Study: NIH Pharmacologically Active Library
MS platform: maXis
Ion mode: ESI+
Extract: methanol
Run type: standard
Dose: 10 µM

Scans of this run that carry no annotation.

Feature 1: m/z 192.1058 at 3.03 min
++ 10-50%: 77.984, 105.055, 106.065, 121.089, 135.059, 148.071, 150.092, 164.111, 165.079, 181.070, 181.092
+++ 50-100%: 108.080, 134.060, 192.105

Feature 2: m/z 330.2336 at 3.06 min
++ 10-50%: 142.118, 171.073, 196.900, 219.124, 259.126, 263.893, 268.074
+++ 50-100%: 116.106, 123.123, 151.040, 166.047

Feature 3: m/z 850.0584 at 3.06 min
++ 10-50%: 166.157, 202.124, 228.115, 248.913, 254.962, 357.326, 485.288, 506.799, 522.894, 543.449, 563.984, 808.120, 808.977
+++ 50-100%: 808.003

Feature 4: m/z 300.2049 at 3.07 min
++ 10-50%: 93.085, 99.046, 102.091, 103.053, 121.064, 145.050, 161.867, 165.000, 181.031, 182.029, 193.142, 202.108, 217.125
+++ 50-100%: 180.032

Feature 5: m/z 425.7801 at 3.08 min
++ 10-50%: 110.097, 123.118, 124.116, 166.155, 185.137, 228.122, 251.939, 271.172, 284.690, 345.092, 372.814
+++ 50-100%: 184.132, 202.109, 324.223

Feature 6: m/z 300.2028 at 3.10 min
++ 10-50%: 102.047, 103.060, 121.067, 122.078, 123.119, 145.054, 150.090, 152.917, 162.080, 181.035, 202.125
+++ 50-100%: 159.068, 180.034, 182.029

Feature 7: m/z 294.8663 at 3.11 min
++ 10-50%: 97.989, 99.040, 102.093, 115.038, 121.102, 123.132, 126.057, 144.071, 145.052, 159.061, 202.106, 245.140
+++ 50-100%: 123.114, 143.096

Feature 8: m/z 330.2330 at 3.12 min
+ 0-10%: 62.974, 88.066, 121.099, 127.887, 138.929, 186.018, 235.991, 249.101, 317.168
++ 10-50%: 95.086, 115.041, 123.117, 142.123
+++ 50-100%: 116.107

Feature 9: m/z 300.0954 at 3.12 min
++ 10-50%: 99.048, 103.055, 134.983, 145.052, 146.995, 157.906, 159.142, 164.004, 181.034, 182.029, 233.044
+++ 50-100%: 121.066, 163.008, 180.034

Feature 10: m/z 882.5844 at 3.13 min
++ 10-50%: 203.118, 216.129, 253.002, 265.175, 285.159, 301.242, 317.945, 417.189, 514.752, 529.774, 597.725, 611.053
+++ 50-100%: 102.095, 176.083

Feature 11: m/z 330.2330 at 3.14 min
++ 10-50%: 102.091, 115.038, 115.842, 117.126, 117.927, 123.119, 134.988, 142.119, 142.959, 202.098, 233.016, 251.939, 301.025
+++ 50-100%: 116.107

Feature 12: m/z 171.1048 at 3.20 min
+ 0-10%: 130.066
++ 10-50%: 96.938, 100.860, 108.068, 121.043, 132.043, 134.939, 137.065, 138.076, 139.074, 148.102, 152.049, 153.950
+++ 50-100%: 120.046

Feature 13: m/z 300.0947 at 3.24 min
++ 10-50%: 91.057, 99.047, 103.056, 116.106, 121.065, 122.067, 123.118, 145.048, 163.005, 182.029, 184.016, 202.109, 300.096
+++ 50-100%: 180.033

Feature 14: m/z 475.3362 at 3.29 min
+++ 50-100%: 109.066, 134.969, 196.922, 199.051, 243.007, 275.938, 281.995, 295.744, 298.200, 336.711, 351.354, 380.163, 457.310, 463.880

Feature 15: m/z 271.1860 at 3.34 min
++ 10-50%: 56.048, 172.123, 186.121, 199.135, 226.174
+++ 50-100%: 109.106, 154.066, 184.110, 185.122, 196.112, 197.076, 198.126, 225.139, 226.147

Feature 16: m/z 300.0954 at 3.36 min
+ 0-10%: 82.036, 89.070, 104.072, 117.049, 120.062, 136.921, 167.021
++ 10-50%: 103.054, 163.006, 164.998, 181.037, 182.030
+++ 50-100%: 121.065, 180.033

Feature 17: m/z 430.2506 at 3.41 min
++ 10-50%: 99.048, 117.052, 121.106, 123.117, 124.132, 126.049, 160.068, 164.972, 171.138, 217.123, 242.133
+++ 50-100%: 115.040, 159.066, 216.124

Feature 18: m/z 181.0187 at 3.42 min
++ 10-50%: 55.978, 99.001, 99.032, 100.022, 100.946, 108.044, 120.953, 123.992, 126.006, 139.006, 142.998, 163.989
+++ 50-100%: 154.004, 181.018

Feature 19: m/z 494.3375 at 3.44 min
++ 10-50%: 119.082, 133.981, 150.969, 177.130, 182.108, 187.108, 188.157, 193.098, 194.098, 201.163, 247.217, 368.870, 433.120
+++ 50-100%: 192.107

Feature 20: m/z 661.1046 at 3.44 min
+ 0-10%: 192.041, 237.118, 246.098, 259.965, 344.032, 357.868, 359.998, 361.832, 393.996, 401.809
++ 10-50%: 363.018, 366.014
+++ 50-100%: 362.009, 364.012

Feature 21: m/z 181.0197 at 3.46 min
++ 10-50%: 112.999, 139.011, 140.006, 163.012, 164.993
+++ 50-100%: 90.032, 98.995, 100.019, 126.011, 138.010, 154.008, 156.005, 163.993, 166.003

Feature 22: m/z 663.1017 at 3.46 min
+ 0-10%: 91.979, 192.038, 220.842, 298.081, 346.014, 357.232, 380.015, 385.404, 591.722
++ 10-50%: 363.011, 365.013, 366.008
+++ 50-100%: 362.012, 364.009

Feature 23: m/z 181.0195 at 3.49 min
++ 10-50%: 90.034, 111.007, 112.990, 127.018, 138.011, 141.005, 154.005, 165.988
+++ 50-100%: 98.998, 100.019, 126.010, 163.005, 163.990, 181.017

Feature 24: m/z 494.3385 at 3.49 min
++ 10-50%: 102.094, 125.096, 175.115, 187.149, 189.125, 189.158, 194.047, 211.149, 221.156, 299.704, 368.843
+++ 50-100%: 163.114, 187.113, 192.104

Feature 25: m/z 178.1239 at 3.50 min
++ 10-50%: 124.012, 126.098, 166.065, 174.971
+++ 50-100%: 90.032, 98.998, 100.023, 111.002, 114.991, 126.015, 138.011, 154.010, 163.003, 163.988

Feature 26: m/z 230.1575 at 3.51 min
++ 10-50%: 57.015, 96.087, 103.053, 132.067, 141.071, 141.955, 143.908, 147.077, 152.063, 156.086, 169.932, 170.094, 188.862
+++ 50-100%: 153.069

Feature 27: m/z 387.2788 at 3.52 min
++ 10-50%: 144.049, 145.056, 178.119, 223.137, 228.085, 230.961, 231.058, 237.087, 243.880, 281.901, 282.871, 319.903, 371.186
+++ 50-100%: 205.132

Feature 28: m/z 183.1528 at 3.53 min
++ 10-50%: 89.974, 98.981, 116.980, 128.008, 137.994, 138.011, 141.895, 147.005, 163.003, 163.991, 165.995, 169.074
+++ 50-100%: 126.010, 181.016

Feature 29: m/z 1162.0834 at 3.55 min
++ 10-50%: 181.048, 239.086, 259.078, 419.298, 654.417, 716.918, 727.058, 855.802, 887.051, 894.589, 921.934, 943.978, 964.807
+++ 50-100%: 241.071

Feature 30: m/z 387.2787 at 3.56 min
+ 0-10%: 93.085, 140.151, 149.025, 184.898, 204.994, 205.065, 206.132, 208.997, 247.139, 277.146, 328.226
++ 10-50%: 178.117, 179.126
+++ 50-100%: 205.132

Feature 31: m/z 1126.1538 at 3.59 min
++ 10-50%: 107.961, 151.956, 178.112, 179.125, 197.803, 207.108, 221.099, 277.176, 682.225, 740.806, 801.203, 823.079, 883.775
+++ 50-100%: 205.136

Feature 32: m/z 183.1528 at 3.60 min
++ 10-50%: 98.957, 101.949, 115.960, 118.965, 128.963, 153.950, 162.950, 168.076, 174.981
+++ 50-100%: 98.986

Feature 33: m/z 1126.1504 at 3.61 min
++ 10-50%: 54.984, 108.989, 178.124, 179.123, 205.061, 206.135, 207.140, 599.897, 648.864, 679.001, 679.042, 806.637, 946.723
+++ 50-100%: 205.130

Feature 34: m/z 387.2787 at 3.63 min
+ 0-10%: 61.900, 95.099, 103.059, 161.030, 177.014, 183.036, 201.120, 201.886, 203.827, 223.140
++ 10-50%: 178.121, 205.071, 206.137
+++ 50-100%: 205.131

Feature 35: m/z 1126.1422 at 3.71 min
+ 0-10%: 208.135, 855.575
++ 10-50%: 179.128, 205.054, 206.144, 209.081, 265.136, 451.219, 659.830, 790.995, 887.935, 913.992, 1050.862
+++ 50-100%: 205.132

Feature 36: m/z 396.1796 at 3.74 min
++ 10-50%: 145.040, 149.034, 169.017, 184.896, 188.103, 199.045, 207.991, 210.098, 211.054, 221.926, 273.155, 303.863
+++ 50-100%: 146.023, 189.064

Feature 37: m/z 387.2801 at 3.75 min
++ 10-50%: 178.120, 206.134
+++ 50-100%: 205.131

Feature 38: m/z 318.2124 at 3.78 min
++ 10-50%: 65.987, 73.096, 98.095, 117.113, 123.121, 149.097, 159.117, 166.096, 180.987, 251.043, 263.059, 302.096, 318.210
+++ 50-100%: 116.107

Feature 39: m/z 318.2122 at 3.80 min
+ 0-10%: 107.046, 115.015, 128.900, 159.117, 164.116, 262.060
++ 10-50%: 47.932, 50.967, 88.072, 93.924, 98.097, 103.132, 185.034
+++ 50-100%: 116.108

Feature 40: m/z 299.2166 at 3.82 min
++ 10-50%: 171.093, 226.159
+++ 50-100%: 123.114, 172.108, 181.083, 184.108, 185.088, 185.117, 198.139, 199.132, 212.144, 213.144, 214.150, 254.181

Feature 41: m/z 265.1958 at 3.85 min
++ 10-50%: 92.051, 104.967, 120.043, 137.047, 138.987, 148.112, 154.982, 172.123, 177.106, 178.075, 186.985, 220.137, 247.145
+++ 50-100%: 176.106

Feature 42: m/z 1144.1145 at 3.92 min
++ 10-50%: 69.902, 172.803, 223.152, 227.160, 327.214, 503.994, 589.072, 601.820, 667.814, 726.859, 824.971, 944.005, 1012.350
+++ 50-100%: 223.094

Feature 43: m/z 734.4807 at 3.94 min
++ 10-50%: 114.092, 115.081, 116.072, 116.106, 117.112, 127.071, 157.949, 233.158, 254.028, 522.331, 541.365, 576.373
+++ 50-100%: 158.118, 159.119

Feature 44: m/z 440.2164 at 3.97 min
++ 10-50%: 122.076, 124.081, 135.046, 137.096, 196.076, 198.103, 262.921, 274.921, 275.132, 280.873, 332.212, 334.162
+++ 50-100%: 121.064, 333.157

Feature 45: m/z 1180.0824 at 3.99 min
+ 0-10%: 259.005, 261.989, 436.124, 737.144, 944.990, 946.081, 990.815
++ 10-50%: 133.977, 258.896, 260.061, 297.132, 744.147, 944.005
+++ 50-100%: 259.059

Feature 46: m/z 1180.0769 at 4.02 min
++ 10-50%: 194.089, 199.942, 258.777, 260.068, 386.236, 592.787, 643.138, 702.697, 899.089, 899.781, 943.998, 964.720
+++ 50-100%: 259.060, 944.019

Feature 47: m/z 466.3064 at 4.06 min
++ 10-50%: 107.085, 133.104, 145.101, 147.113, 163.115, 164.074, 173.136, 175.140, 177.133, 178.135, 276.848, 285.225, 357.951
+++ 50-100%: 119.017

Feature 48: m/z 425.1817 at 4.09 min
++ 10-50%: 107.092, 109.097, 133.032, 140.007, 246.854, 266.876, 278.855, 282.911, 290.361, 314.131, 341.243, 356.100
+++ 50-100%: 168.139, 354.101

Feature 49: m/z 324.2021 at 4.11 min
+ 0-10%: 56.937, 119.974, 128.065, 128.108, 131.092, 153.060, 167.000, 168.113
++ 10-50%: 112.110, 152.061, 165.069, 166.079, 168.092
+++ 50-100%: 167.086

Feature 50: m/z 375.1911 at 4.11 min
++ 10-50%: 91.057, 91.885, 138.964, 145.995, 161.101, 166.154, 193.073, 202.057, 203.040, 321.389, 336.199
+++ 50-100%: 165.072, 166.077, 201.047

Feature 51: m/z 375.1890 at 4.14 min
++ 10-50%: 125.014, 135.949, 157.901, 163.042, 165.070, 200.945, 202.046, 202.108, 203.042, 208.109, 230.916, 328.829
+++ 50-100%: 166.078, 201.047

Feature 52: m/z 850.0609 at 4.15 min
++ 10-50%: 236.165, 236.961, 279.098, 420.917, 449.930, 451.967, 466.958, 494.796, 512.848, 635.699, 695.351
+++ 50-100%: 225.139, 675.954, 808.000

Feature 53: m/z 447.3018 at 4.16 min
++ 10-50%: 134.944, 178.998, 211.103, 212.148
+++ 50-100%: 102.083, 208.977, 236.875, 281.020, 284.168, 318.076, 324.229, 336.882, 407.161, 438.483

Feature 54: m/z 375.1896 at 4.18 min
+ 0-10%: 193.077, 204.045
++ 10-50%: 165.070, 167.083, 202.048, 203.045
+++ 50-100%: 166.078, 201.047

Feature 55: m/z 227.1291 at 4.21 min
++ 10-50%: 138.969, 154.907, 159.062, 165.020, 209.153
+++ 50-100%: 127.982, 166.964

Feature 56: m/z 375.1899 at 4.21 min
++ 10-50%: 48.965, 125.023, 128.113, 165.071, 166.050, 182.087, 203.047, 212.943, 217.064, 219.074, 262.937, 313.208
+++ 50-100%: 166.075, 201.050

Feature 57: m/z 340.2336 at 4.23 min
++ 10-50%: 91.056, 103.052, 105.070, 115.055, 117.069, 121.883, 129.067, 141.075, 166.083, 181.104, 203.933, 266.190
+++ 50-100%: 128.063, 143.086

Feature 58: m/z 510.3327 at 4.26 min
++ 10-50%: 102.007, 143.083, 156.093, 163.109, 175.123, 205.122, 205.158, 225.038, 246.929, 296.117, 313.200, 428.843
+++ 50-100%: 119.016, 208.099

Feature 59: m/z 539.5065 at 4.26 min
+++ 50-100%: 257.125, 266.044, 295.115, 317.938, 322.854, 358.052, 369.849, 375.192, 395.487, 396.212, 428.860, 443.927, 451.481, 463.507

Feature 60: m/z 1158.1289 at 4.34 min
++ 10-50%: 151.932, 222.107, 236.049, 238.111, 239.122, 241.075, 311.115, 616.142, 716.647, 747.616, 755.319, 790.665, 982.893
+++ 50-100%: 237.109
